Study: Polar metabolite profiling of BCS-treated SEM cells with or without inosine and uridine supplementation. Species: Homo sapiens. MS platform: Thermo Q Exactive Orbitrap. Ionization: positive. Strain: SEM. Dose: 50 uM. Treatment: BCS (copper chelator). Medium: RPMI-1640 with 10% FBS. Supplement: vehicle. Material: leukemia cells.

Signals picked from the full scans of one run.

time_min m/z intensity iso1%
3.23 136.062 1.5e5 -
3.25 176.071 5.5e5 -
3.25 517.305 4.7e5 -
3.25 428.951 3.6e5 -
3.25 487.298 3.4e5 -
3.25 856.583 1.6e5 -
3.27 649.382 9.1e5 -
3.27 848.511 2.3e5 -
3.27 104.070 2.2e5 -
3.27 357.235 2.2e5 -
3.27 330.336 1.9e5 -
3.27 721.592 1.6e5 -
3.29 565.361 4.2e5 -
3.29 180.175 2.5e5 -
3.29 496.806 2.1e5 -
3.29 230.248 2.0e5 -
3.31 841.948 8.3e5 -
3.31 446.010 7.9e5 -
3.31 355.219 3.7e5 -
3.31 521.337 3.4e5 -
3.31 201.160 1.9e5 -
3.33 344.227 7.5e5 -
3.33 240.162 6.8e5 -
3.33 71.939 3.2e5 -
3.33 843.945 2.3e5 -
3.33 605.550 1.9e5 -
3.33 118.065 1.8e5 -
3.33 142.123 1.6e5 -
3.35 200.165 2.0e5 -
3.35 764.602 1.9e5 -
3.35 721.505 1.6e5 -
3.35 411.223 1.5e5 -
3.37 152.071 5.1e5 -
3.37 216.196 2.4e5 -
3.37 91.054 2.0e5 -
3.37 767.576 1.9e5 -
3.37 327.201 1.6e5 -
3.39 343.113 6.7e5 -
3.39 202.107 4.5e5 -
3.39 184.097 2.4e5 -
3.39 90.108 1.8e5 -
3.39 840.642 1.7e5 -
3.39 213.168 1.6e5 -
3.39 793.592 1.6e5 -
3.39 487.005 1.5e5 -
3.41 384.222 1.8e5 -
3.41 243.099 1.8e5 -
3.42 491.983 5.6e5 -
3.42 240.152 2.9e5 -
3.42 216.159 2.0e5 -
3.42 814.686 1.9e5 -
3.42 306.263 1.6e5 -
3.42 445.734 1.5e5 -
3.42 171.076 1.3e5 -
3.44 256.175 5.6e5 -
3.44 235.007 4.8e5 -
3.44 198.087 3.7e5 -
3.44 245.095 2.5e5 -
3.44 213.098 2.0e5 -
3.46 649.464 8.4e5 -
3.46 113.071 4.0e5 -
3.46 186.076 3.7e5 -
3.46 482.404 2.0e5 -
3.46 675.541 1.1e5 -
3.48 131.034 6.0e5 -
3.48 332.330 3.3e5 -
3.48 213.087 2.0e5 -
3.48 258.170 1.9e5 -
3.48 184.170 1.4e5 -
3.48 164.055 1.3e5 -
3.50 168.066 4.5e5 -
3.50 445.727 2.8e5 -
3.50 166.097 2.3e5 -
3.50 247.088 1.5e5 -
3.52 125.000 1.0e5 -
3.54 394.353 1.5e5 -
3.54 436.933 1.4e5 -
3.54 310.310 1.1e5 -
3.56 218.138 3.6e5 -
3.56 90.108 2.5e5 -
3.56 261.131 2.5e5 -
3.56 127.086 2.3e5 -
3.56 414.051 2.3e5 -
3.56 337.031 2.1e5 -
3.56 271.092 1.6e5 -
3.56 230.066 1.6e5 -
3.56 87.511 1.5e5 -
3.56 196.126 1.5e5 -
3.56 136.039 1.4e5 -
3.56 793.556 1.1e5 -
3.56 370.279 1.1e5 -
3.56 232.081 1.1e5 -
3.56 123.080 1.1e5 -
3.56 84.284 1.1e5 -
3.58 241.154 4.3e5 -
3.58 168.011 2.7e5 -
3.58 650.468 2.2e5 -
3.58 222.122 1.3e5 -
3.60 284.331 3.5e5 -
3.60 240.069 2.1e5 -
3.60 156.065 2.1e5 -
3.60 526.432 1.5e5 -
3.60 192.159 1.4e5 -
3.60 314.341 1.2e5 -
3.60 206.083 1.2e5 -
3.62 195.076 1.4e5 -
3.62 72.050 1.4e5 -
3.62 371.314 1.1e5 -
3.62 353.324 1.0e5 -
3.64 184.133 1.6e5 -
3.64 90.547 1.3e5 -
3.65 304.299 4.0e5 -
3.65 413.951 1.6e5 -
3.65 126.055 1.2e5 -
3.65 156.102 8.4e4 -
3.67 255.043 5.7e5 -
3.67 446.228 1.9e5 -
3.67 128.071 1.2e5 -
3.67 818.930 1.1e5 -
3.67 814.685 9.7e4 -
3.67 368.425 8.7e4 -
3.69 367.005 3.2e5 -
3.69 172.060 2.4e5 -
3.69 702.540 1.3e5 -
3.71 229.154 2.3e5 -
3.71 281.099 1.9e5 -
3.71 90.547 1.1e5 -
3.71 138.055 1.0e5 -
3.73 162.076 4.7e5 -
3.73 869.942 1.5e5 -
3.73 403.119 1.1e5 -
3.73 822.635 9.3e4 -
3.75 795.572 9.0e4 -
3.75 621.439 8.9e4 -
3.75 157.170 7.1e4 -
3.77 150.112 6.9e5 -
3.77 844.434 2.6e5 -
3.77 537.192 1.2e5 -
3.77 144.065 1.1e5 -
3.77 314.146 1.1e5 -
3.77 152.047 9.6e4 -
3.77 297.135 9.4e4 -
3.77 87.734 8.9e4 -
3.79 143.081 8.1e5 -
3.79 413.782 4.6e5 -
3.79 414.051 2.8e5 -
3.79 594.030 1.2e5 -
3.81 90.108 2.6e5 -
3.81 84.620 1.5e5 -
3.81 358.207 1.2e5 -
3.81 751.543 1.1e5 -
3.83 414.042 4.9e5 -
3.83 158.118 3.1e5 -
3.83 414.059 2.1e5 -
3.83 413.944 2.0e5 -
3.83 604.058 1.5e5 -
3.83 239.175 1.4e5 -
3.83 169.086 1.2e5 -
3.83 149.071 7.4e4 -
3.85 131.049 1.7e5 -
3.85 562.058 1.6e5 -
3.85 90.547 1.3e5 -
3.85 137.059 1.2e5 -
3.85 716.522 8.1e4 -
3.85 793.555 6.9e4 -
3.86 175.144 3.6e5 -
3.86 150.128 2.2e5 -
3.86 146.117 1.4e5 -
3.86 665.463 1.0e5 -
3.86 167.093 9.1e4 -
3.86 468.388 8.0e4 -
3.86 206.066 7.2e4 -
3.88 572.085 2.1e5 -
3.88 215.139 1.3e5 -
3.88 310.310 1.2e5 -
3.88 716.934 1.2e5 -
3.88 280.162 1.0e5 -
3.88 190.086 1.0e5 -
3.88 818.928 9.3e4 -
3.90 71.939 2.4e5 -
3.92 111.081 3.9e5 -
3.92 140.079 2.6e5 -
3.92 158.090 2.3e5 -
3.92 199.116 1.6e5 -
3.92 217.140 1.3e5 -
3.92 72.050 1.2e5 -
3.92 403.119 1.0e5 -
3.92 186.222 8.7e4 -
3.92 130.086 8.6e4 -
3.92 282.116 7.1e4 -
3.94 203.175 6.9e4 -
3.94 614.482 6.6e4 -
3.96 124.087 8.7e5 -
3.96 83.060 5.9e5 -
3.96 103.054 1.4e5 -
3.96 165.048 1.0e5 -
3.96 433.330 9.4e4 -
3.96 776.555 9.0e4 -
3.96 400.304 8.5e4 -
3.96 127.098 7.4e4 -
